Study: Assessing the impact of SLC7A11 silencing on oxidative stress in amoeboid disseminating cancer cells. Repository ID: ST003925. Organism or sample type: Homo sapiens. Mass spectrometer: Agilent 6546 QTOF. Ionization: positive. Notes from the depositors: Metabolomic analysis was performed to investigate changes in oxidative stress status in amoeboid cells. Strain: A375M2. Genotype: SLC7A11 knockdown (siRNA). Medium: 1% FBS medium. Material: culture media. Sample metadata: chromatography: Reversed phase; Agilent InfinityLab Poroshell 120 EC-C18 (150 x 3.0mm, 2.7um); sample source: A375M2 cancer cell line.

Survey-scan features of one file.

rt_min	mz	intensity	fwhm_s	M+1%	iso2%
1.94	1122.735	5.9e3	11	-	-
1.95	392.883	8.4e3	91	-	-
1.97	588.823	3.3e4	66	-	-
1.97	1154.654	6.0e3	58	-	-
2.00	770.801	9.1e3	52	-	-
2.02	198.961	1.4e4	27	-	-
2.04	1100.759	5.7e3	8	-	-
2.05	214.927	1.6e4	12	-	-
2.07	780.752	1.5e4	70	-	-
2.07	394.872	8.4e3	116	-	-
2.07	792.781	5.6e3	45	-	-
2.09	406.852	1.9e4	59	9	-
2.09	594.839	1.0e4	53	-	-
2.10	1160.674	6.7e3	33	-	-
2.12	220.934	3.9e4	66	-	-
2.15	786.766	1.3e4	62	-	-
2.17	604.789	1.9e4	60	-	-
2.17	978.692	8.3e3	55	23	-
2.19	590.801	7.6e3	72	-	-
2.20	808.748	7.8e3	44	-	-
2.22	376.902	1.2e4	9	-	-
2.22	984.708	7.9e3	45	-	-
2.29	136.930	9.0e3	67	-	-
2.30	610.805	1.7e4	46	-	-
2.30	418.877	1.1e4	51	-	-
2.32	398.873	8.0e3	57	-	-
2.34	218.938	1.5e4	60	-	-
2.34	550.878	1.2e4	12	-	-
2.35	214.926	1.9e4	12	-	-
2.37	394.849	8.3e3	53	-	-
2.39	246.933	1.1e4	47	-	-
2.40	632.787	9.6e3	37	-	-
2.40	444.799	8.0e3	41	-	-
2.42	802.732	1.0e4	45	-	-
2.42	200.928	7.4e3	57	-	-
2.42	278.905	6.5e3	21	-	-
2.44	202.923	1.6e4	62	-	-
2.45	824.715	6.5e3	35	-	-
2.49	414.840	8.4e3	52	-	-
2.50	626.770	9.8e3	35	-	-
2.50	376.901	9.5e3	9	-	-
2.52	440.859	6.2e3	39	-	-
2.54	242.915	6.9e3	29	-	-
2.59	212.879	8.9e3	53	-	-
2.60	776.243	2.3e4	7	29	10
2.60	300.644	2.3e4	9	43	-
2.60	110.059	5.7e3	23	-	-
2.62	614.296	3.4e4	6	27	-
2.62	407.186	2.7e4	22	-	-
2.62	434.843	1.5e4	36	-	-
2.62	158.080	1.2e4	12	-	-
2.62	307.651	8.9e3	6	34	-
2.62	398.592	6.2e3	9	-	-
2.64	439.212	3.7e4	7	20	-
2.64	291.638	1.7e4	9	27	-
2.65	230.889	1.3e4	49	-	-
2.65	790.257	7.8e3	4	-	-
2.65	456.825	7.4e3	23	-	-
2.65	818.699	6.2e3	43	-	-
2.67	414.849	5.9e3	16	-	-
2.69	236.899	4.0e4	22	-	-
2.69	180.929	3.5e4	71	16	17
2.69	410.816	1.7e4	37	-	-
2.69	642.735	1.4e4	7	-	-
2.69	450.808	1.3e4	11	-	-
2.69	102.942	1.3e4	70	-	-
2.69	239.966	1.2e4	57	23	-
2.69	218.888	9.6e3	30	-	-
2.69	197.923	7.3e3	40	-	-
2.69	408.188	6.8e3	22	-	-
2.69	321.871	6.4e3	5	-	-
2.69	420.840	6.1e3	3	-	-
2.69	432.820	6.1e3	4	-	-
2.69	206.928	5.9e3	3	-	-
2.69	200.899	5.9e3	60	-	-
2.70	126.936	3.2e4	6	-	-
2.70	224.885	2.9e4	4	-	-
2.70	109.942	2.5e4	6	-	-
2.70	185.892	2.2e4	4	-	-
2.70	233.890	2.1e4	4	-	-
2.70	332.856	1.7e4	13	-	-
2.70	340.845	1.7e4	8	-	-
2.70	466.772	1.6e4	8	-	-
2.70	216.896	1.5e4	5	38	-
2.70	512.778	1.4e4	9	-	-
2.70	225.901	1.1e4	5	-	-
2.70	177.903	9.5e3	5	-	-
2.70	351.830	9.3e3	4	-	-
2.70	333.852	6.4e3	5	-	-
2.70	217.912	6.3e3	13	-	-
2.70	304.873	6.3e3	5	-	-
2.70	178.896	5.8e3	9	-	-
2.72	236.886	2.1e4	13	17	18
2.72	100.963	1.8e4	8	-	-
2.72	244.875	1.7e4	4	19	-
2.72	160.923	1.2e4	12	-	-
2.72	359.819	1.1e4	5	-	-
2.72	302.862	1.0e4	6	-	-
2.72	302.891	9.9e3	8	-	-
2.72	158.899	9.6e3	12	-	-
2.72	317.842	9.6e3	5	-	-
2.72	320.850	9.2e3	7	-	-
2.72	496.800	9.0e3	14	-	-
2.72	458.784	7.7e3	7	-	-
2.72	401.795	6.8e3	4	-	-
2.72	328.827	6.3e3	11	-	-
2.72	213.870	5.9e3	5	-	-
2.72	154.914	5.8e3	7	-	-
2.74	210.887	3.0e4	9	-	-
2.74	145.909	2.4e4	12	-	-
2.74	366.843	1.8e4	13	-	-
2.74	168.912	1.4e4	9	-	-
2.74	284.888	1.1e4	13	-	-
2.74	137.920	1.1e4	13	-	-
2.74	320.838	1.1e4	11	30	-
2.74	263.848	1.0e4	6	-	-
2.74	271.837	8.6e3	6	-	-
2.74	282.903	8.4e3	15	-	-
2.74	309.853	8.2e3	6	-	-
2.74	385.816	7.3e3	11	37	-
2.74	393.806	6.5e3	8	-	-
2.74	158.882	6.3e3	12	-	-
2.74	268.876	6.3e3	12	-	-
2.74	386.815	6.1e3	7	-	-
2.74	374.832	5.6e3	12	-	-
2.75	202.899	3.3e4	11	16	-
2.75	382.821	2.3e4	12	-	-
2.75	275.866	2.3e4	11	-	-
2.75	336.816	1.3e4	11	-	-
2.75	173.887	6.2e3	6	-	-
2.75	203.898	6.0e3	10	-	-
2.75	333.357	5.6e3	12	-	-
2.77	267.877	2.3e4	13	-	-
2.77	194.910	1.1e4	12	-	-
2.77	434.818	9.8e3	11	-	-
2.79	110.008	4.1e4	14	-	-
2.79	170.927	3.8e4	11	-	-
2.79	397.834	1.1e4	10	30	-
2.79	127.908	9.0e3	11	-	-
2.79	580.752	7.9e3	12	-	-
2.79	112.921	6.6e3	13	-	-
2.79	348.866	6.4e3	9	-	-
2.79	381.857	5.9e3	9	-	-
2.80	218.909	3.0e4	11	-	-
2.80	588.810	2.0e4	10	28	-
2.80	450.796	1.6e4	12	27	-
2.80	572.832	1.5e4	9	46	43
2.80	154.949	1.4e4	12	-	-
2.80	259.888	1.4e4	12	-	-
2.80	144.909	1.0e4	10	-	-
2.80	202.932	8.8e3	11	-	-
2.80	389.845	7.9e3	11	42	-
2.80	414.880	7.7e3	9	-	-
2.80	325.866	6.7e3	11	-	-
2.80	694.731	5.7e3	11	-	-
2.82	124.939	3.3e4	11	14	-
2.82	312.918	1.2e4	11	35	-
2.82	186.086	9.0e3	11	-	-
2.82	718.766	7.9e3	8	36	28
2.82	111.009	7.1e3	12	-	-
2.82	702.789	7.0e3	9	-	-
2.82	140.969	6.4e3	7	-	-
2.82	426.898	6.1e3	8	-	-
2.82	268.912	5.8e3	8	-	-
2.84	442.875	2.5e4	9	39	41
2.84	316.878	8.4e3	11	45	-
2.84	112.005	8.4e3	12	-	-
2.84	251.900	6.8e3	10	46	-
2.85	184.959	2.8e4	10	19	-
2.85	138.972	1.9e4	10	-	-
2.85	324.867	1.2e4	13	-	-
2.85	283.892	9.5e3	13	-	-
2.85	158.927	8.7e3	13	-	-
2.85	186.921	8.4e3	12	-	-
2.85	564.775	8.3e3	12	43	37
2.85	268.378	5.8e3	12	-	-
2.87	183.962	2.7e4	10	-	-
2.87	204.096	1.7e4	13	-	-
2.87	266.914	1.7e4	13	-	-
2.87	110.959	1.5e4	9	-	-
2.87	109.962	9.8e3	9	-	-
2.87	165.899	7.2e3	12	-	-
2.87	267.915	7.1e3	8	-	-
2.87	350.865	7.1e3	13	-	-
2.87	179.101	6.3e3	13	-	-
2.87	260.389	5.7e3	11	-	-
2.89	284.924	5.8e3	9	-	-
2.90	334.852	1.7e4	5	-	-
2.90	350.829	1.5e4	3	-	-
2.90	185.058	1.3e4	4	-	-
2.90	130.085	1.3e4	4	-	-
2.90	318.875	8.7e3	4	-	-
2.90	464.808	8.0e3	3	-	-
2.90	170.944	6.8e3	12	-	-
2.90	448.832	5.7e3	6	-	-
2.92	220.873	4.0e4	3	-	-
2.92	204.895	2.1e4	4	-	-
2.92	176.883	1.6e4	4	-	-
2.92	136.921	1.2e4	3	-	-
2.92	160.906	9.8e3	4	-	-
2.92	288.860	8.8e3	3	-	-
2.92	356.847	8.7e3	4	-	-
2.92	206.891	5.6e3	4	-	-
2.94	226.889	1.4e4	4	-	-
2.94	294.876	7.8e3	6	-	-
2.94	147.112	6.0e3	6	-	-
2.95	306.850	3.2e4	4	-	-
2.95	300.833	2.6e4	4	-	-
2.95	368.820	1.8e4	4	-	-
2.95	352.843	9.8e3	4	-	-
2.95	448.780	8.0e3	4	-	-
2.97	468.797	5.7e3	4	-	-
2.97	242.916	5.6e3	3	-	-
2.99	246.118	1.8e4	4	-	-
2.99	264.898	8.9e3	5	-	-
2.99	326.867	7.1e3	3	-	-
2.99	348.849	6.5e3	6	-	-
2.99	232.906	5.7e3	6	-	-
3.00	288.920	1.8e4	5	-	-
3.00	221.123	1.4e4	4	-	-
3.00	604.252	8.9e3	5	36	-
3.00	425.196	7.6e3	4	-	-
3.00	220.933	6.9e3	4	-	-
3.02	226.950	2.2e4	5	-	-
3.02	186.911	1.5e4	4	-	-
3.02	177.060	5.7e3	5	-	-
3.04	164.929	1.9e4	5	-	-
3.04	216.922	8.7e3	4	-	-
3.14	582.269	3.4e4	5	24	9
3.14	600.280	1.3e4	6	37	-
3.17	219.081	4.1e4	4	9	-
3.17	280.091	2.3e4	4	9	-
3.17	359.089	1.1e4	4	-	-
3.17	221.017	1.0e4	6	-	-
3.17	200.039	6.6e3	4	-	-
3.19	197.100	1.1e4	4	-	-
3.19	299.042	7.2e3	4	-	-
3.20	164.028	3.1e4	4	-	-
3.20	219.025	8.2e3	23	-	-
3.20	104.991	7.3e3	4	-	-
3.22	261.086	3.3e4	7	12	7
3.22	175.118	1.7e4	5	-	-
3.22	169.057	8.7e3	13	-	-
3.24	239.104	7.1e3	10	-	-
3.27	383.114	3.5e4	21	18	-
3.29	205.067	2.1e4	9	10	-
3.29	214.005	6.2e3	21	-	-
3.30	140.067	2.7e4	5	-	-
3.34	263.145	5.8e3	6	-	-
3.35	685.278	1.1e4	5	27	-
3.37	332.094	5.9e3	8	-	-
3.39	137.070	2.7e4	7	8	-
3.39	103.038	1.2e4	6	-	-
3.40	203.014	1.3e4	6	-	-
3.40	102.091	1.1e4	6	11	-
3.40	224.084	6.8e3	6	23	-
3.42	265.110	2.9e4	7	19	6
3.42	112.021	1.5e4	7	-	-
3.44	126.036	1.6e4	7	-	-
3.44	164.028	8.8e3	14	-	-
3.44	423.061	8.7e3	7	-	-
3.45	381.077	6.6e3	12	-	-
3.47	129.065	1.3e4	5	9	-
3.47	316.110	9.3e3	7	14	-
3.49	136.047	3.7e4	7	7	29
3.49	256.819	1.1e4	10	-	-
3.49	160.096	8.4e3	5	-	-
3.49	138.906	6.0e3	15	-	-
3.49	312.951	5.9e3	15	-	-
3.50	154.058	2.9e4	5	-	-
3.50	254.822	6.4e3	17	-	-
3.52	160.033	1.1e4	5	-	-
3.52	164.929	9.9e3	14	-	-
3.52	158.995	7.9e3	23	-	-
3.52	244.078	7.7e3	7	-	-
3.52	170.031	7.4e3	5	-	-
3.52	176.040	6.9e3	5	-	-
3.54	298.099	1.7e4	6	13	-
3.54	342.063	1.5e4	5	-	-
3.54	320.081	9.2e3	5	-	-
3.55	493.038	2.5e4	5	16	-
3.55	130.049	2.2e4	7	-	-
3.55	515.020	2.1e4	4	-	-
3.55	357.248	1.2e4	5	-	-
3.55	147.076	5.6e3	6	-	-
3.57	471.057	4.0e4	5	20	11
3.57	141.065	3.0e4	5	-	-
3.57	298.051	2.8e4	5	13	-
3.57	352.061	1.2e4	5	-	-
3.57	585.114	1.1e4	5	-	-
3.57	335.093	9.3e3	6	-	-
3.57	465.041	7.8e3	6	-	-
3.57	189.072	7.1e3	4	-	-
3.57	543.128	6.9e3	6	-	-
3.57	177.032	6.8e3	5	-	-
3.57	133.096	6.3e3	5	-	-
3.59	156.076	3.1e4	5	-	-
3.59	139.097	2.9e4	5	-	-
3.59	689.207	2.2e4	5	33	-
3.59	123.054	1.8e4	4	-	-
3.59	171.076	1.4e4	5	-	-
3.59	776.325	1.3e4	4	38	-
3.59	132.065	1.3e4	4	-	-
3.59	148.132	1.3e4	4	-	-
3.59	197.127	1.1e4	7	-	-
3.59	264.052	1.1e4	6	-	-
3.59	134.059	1.1e4	3	-	-
3.59	820.289	1.0e4	4	-	-
3.59	197.089	9.2e3	5	-	-
3.59	173.127	7.7e3	4	-	-
3.59	125.070	7.4e3	5	-	-
3.59	127.086	6.7e3	4	-	-
3.59	277.088	5.9e3	5	-	-
3.59	175.107	5.7e3	4	-	-
3.59	109.075	5.6e3	9	-	-
3.60	229.117	3.7e4	4	-	-
3.60	150.054	3.7e4	5	-	-
3.60	352.159	3.0e4	4	25	-
3.60	150.076	2.9e4	6	-	-
3.60	286.174	2.8e4	5	-	-
3.60	100.075	2.3e4	5	-	-
3.60	143.081	2.0e4	13	-	-
3.60	126.065	1.7e4	5	-	-
3.60	244.164	1.7e4	4	-	-
3.60	155.081	1.7e4	7	-	-
3.60	122.059	1.7e4	6	-	-
3.60	565.290	1.6e4	7	29	-
3.60	136.075	1.6e4	5	-	-
3.60	374.141	1.4e4	5	-	-
3.60	370.152	1.3e4	5	-	-
3.60	237.133	1.3e4	5	-	-
3.60	127.122	1.2e4	4	-	-
3.60	110.096	1.2e4	9	-	-
3.60	277.115	1.2e4	6	-	-
3.60	154.085	1.0e4	5	-	-
3.60	249.119	1.0e4	6	-	-
3.60	237.122	1.0e4	6	-	-
3.60	128.070	9.9e3	6	-	-
3.60	211.142	9.5e3	10	-	-
3.60	102.054	8.9e3	9	-	-
3.60	138.091	8.8e3	7	-	-
3.60	543.311	8.4e3	4	-	-
3.60	203.138	8.3e3	4	-	-
3.60	1175.361	8.0e3	4	50	-
3.60	101.059	7.9e3	4	-	-
3.60	450.205	7.9e3	4	-	-
3.60	1013.307	7.7e3	6	38	-
3.60	938.375	7.6e3	5	-	-
3.60	713.310	7.6e3	5	42	-
3.60	126.090	7.3e3	4	-	-
3.60	171.112	6.9e3	4	-	-
3.60	313.222	6.2e3	5	-	-
3.60	351.156	6.1e3	5	-	-
3.60	288.154	5.8e3	7	-	-
3.62	235.117	2.8e4	7	14	-
3.62	310.108	2.6e4	8	-	-
3.62	581.257	2.4e4	7	38	-
3.62	288.201	1.3e4	6	-	-
3.62	156.101	1.1e4	9	-	-
3.62	490.168	9.5e3	10	-	-
3.62	434.211	9.3e3	9	-	-
3.62	236.138	7.3e3	9	-	-
3.62	303.105	7.0e3	6	-	-
3.62	115.086	6.5e3	10	-	-
3.62	181.132	6.3e3	8	-	-
3.64	145.049	2.5e4	6	-	-
3.64	280.125	1.3e4	13	-	-
3.64	902.389	1.2e4	7	43	-
3.64	227.137	1.1e4	13	-	-
3.64	181.105	1.0e4	13	-	-
3.64	153.065	9.0e3	13	-	-
3.64	167.117	8.9e3	13	-	-
3.64	304.185	8.3e3	11	-	-
3.64	368.063	6.2e3	9	-	-
3.64	113.059	5.9e3	11	-	-
3.64	155.117	5.8e3	16	-	-
3.65	609.256	3.9e4	8	28	-
3.65	126.054	3.3e4	13	10	-
3.65	241.117	2.4e4	13	19	-
3.65	587.273	2.3e4	8	34	-
3.65	603.239	1.6e4	9	32	-
3.65	667.214	1.5e4	8	27	41
3.65	880.406	1.2e4	7	47	-
3.65	100.021	1.1e4	10	-	-
3.65	661.198	7.4e3	10	43	-
3.65	725.172	6.6e3	10	-	-
3.67	254.148	2.1e4	12	-	-
3.67	199.070	2.0e4	11	-	-
3.67	332.096	1.8e4	12	24	13
3.67	102.091	1.6e4	12	-	-
3.67	147.112	1.2e4	15	-	-
3.67	146.026	1.2e4	10	-	-
3.67	302.107	1.2e4	15	-	-
3.67	494.107	7.3e3	11	-	-
3.67	426.120	5.6e3	9	-	-
3.69	420.103	1.1e4	7	-	-
3.69	374.081	1.1e4	14	19	41
3.69	142.085	1.0e4	10	-	-
3.69	202.179	1.0e4	8	-	-
3.69	529.127	7.2e3	10	35	-
